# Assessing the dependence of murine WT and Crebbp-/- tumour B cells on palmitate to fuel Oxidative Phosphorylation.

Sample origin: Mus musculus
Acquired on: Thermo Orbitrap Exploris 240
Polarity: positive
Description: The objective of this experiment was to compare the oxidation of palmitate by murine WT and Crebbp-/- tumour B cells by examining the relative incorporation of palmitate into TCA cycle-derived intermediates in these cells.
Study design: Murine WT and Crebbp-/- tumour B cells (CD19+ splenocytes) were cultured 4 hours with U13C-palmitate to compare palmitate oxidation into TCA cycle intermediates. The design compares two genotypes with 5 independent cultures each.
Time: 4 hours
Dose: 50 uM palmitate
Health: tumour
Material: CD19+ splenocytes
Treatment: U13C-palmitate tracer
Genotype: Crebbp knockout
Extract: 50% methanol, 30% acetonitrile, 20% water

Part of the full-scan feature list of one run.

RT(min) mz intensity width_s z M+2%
8.47 118.041 1.3e5 7 - -
8.47 289.052 8.7e4 4 - -
8.47 96.064 8.1e4 45 - -
8.47 308.039 8.0e4 7 - -
8.47 291.058 7.4e4 5 - -
8.47 306.033 6.9e4 7 - -
8.47 488.095 6.7e4 6 - -
8.47 117.038 6.3e4 9 - -
8.49 150.128 2.7e5 174 - -
8.49 519.179 2.6e5 11 - -
8.49 325.610 1.4e5 6 - -
8.49 305.029 1.2e5 8 - -
8.49 345.133 7.3e4 7 - -
8.49 440.074 6.4e4 4 - -
8.50 310.087 7.9e4 9 - -
8.50 288.144 7.1e4 17 - -
8.50 479.246 7.0e4 7 - -
8.50 367.102 6.6e4 13 - -
8.50 179.012 5.5e4 7 - -
8.52 212.104 4.5e5 30 - -
8.52 178.009 1.8e5 13 - -
8.52 425.179 1.5e5 14 - -
8.52 456.201 1.4e5 9 - -
8.52 401.195 7.2e4 7 - -
8.52 151.097 6.3e4 118 - -
8.53 147.076 5.0e5 21 - -
8.53 336.140 4.6e5 7 1 -
8.53 245.113 3.7e5 9 1 19
8.53 182.085 1.1e5 14 - -
8.53 569.210 1.1e5 6 - -
8.53 132.102 8.8e4 197 - -
8.53 547.228 8.1e4 7 - -
8.53 206.102 7.9e4 35 - -
8.53 197.041 7.4e4 12 - -
8.53 328.202 5.6e4 11 - -
8.55 559.158 8.4e5 10 1 -
8.55 358.122 4.9e5 8 - -
8.55 137.055 4.4e5 5 - -
8.55 637.136 2.3e5 8 - -
8.55 129.066 9.0e4 50 - -
8.55 389.097 9.0e4 14 - -
8.55 495.121 8.3e4 17 - -
8.55 807.430 6.4e4 11 - -
8.55 165.147 5.4e4 148 - -
8.57 156.077 7.5e5 29 1 -
8.57 315.159 6.8e5 40 - -
8.57 180.015 7.9e4 12 - -
8.57 241.180 7.0e4 15 - -
8.57 216.123 5.7e4 44 - -
8.57 238.092 5.4e4 7 - -
8.58 265.080 6.6e4 16 - -
8.58 405.191 5.3e4 34 - -
8.60 228.037 9.4e4 16 - -
8.60 541.161 6.0e4 19 - -
8.60 439.211 5.2e4 20 - -
8.61 656.253 2.7e5 16 - -
8.61 255.196 6.8e4 51 - -
8.61 568.185 5.5e4 12 - -
8.63 250.051 1.0e6 36 1 -
8.63 161.107 6.6e5 7 - -
8.63 235.080 4.4e5 33 - -
8.63 461.139 2.2e5 17 - -
8.63 447.161 1.8e5 21 1 -
8.63 263.146 9.8e4 28 - -
8.63 98.071 8.0e4 41 - -
8.64 888.787 3.3e5 12 3 -
8.64 666.842 2.1e5 11 2 -
8.64 889.790 2.0e5 14 - -
8.64 667.594 1.5e5 11 - -
8.64 216.066 8.0e4 21 - -
8.66 343.165 1.4e5 17 2 -
8.66 657.256 6.4e4 16 - -
8.66 176.126 6.4e4 69 - -
8.68 406.189 5.4e5 16 2 -
8.68 489.115 3.4e5 7 - -
8.68 511.733 2.9e5 15 - -
8.68 205.082 2.4e5 8 1 -
8.68 275.091 1.3e5 24 - -
8.68 339.621 1.2e5 18 2 -
8.68 207.089 1.0e5 10 - -
8.68 503.230 9.4e4 14 - -
8.68 241.216 5.8e4 188 - -
8.68 335.158 5.5e4 24 - -
8.68 269.248 5.4e4 130 - -
8.69 667.093 2.7e5 14 - -
8.69 236.073 2.5e5 32 - -
8.69 560.079 1.5e5 9 - -
8.69 582.273 1.3e5 26 - -
8.69 600.284 1.3e5 24 1 -
8.69 890.124 8.8e4 14 - -
8.69 482.217 6.8e4 8 - -
8.69 252.049 6.6e4 36 - -
8.69 616.288 6.3e4 22 - -
8.69 427.154 6.0e4 17 - -
8.69 208.092 5.3e4 7 - -
8.71 445.666 6.0e4 13 - -
8.72 502.728 2.1e5 16 - -
8.72 96.957 7.6e4 23 - -
8.72 236.081 5.3e4 28 - -
8.72 388.342 5.3e4 38 - -
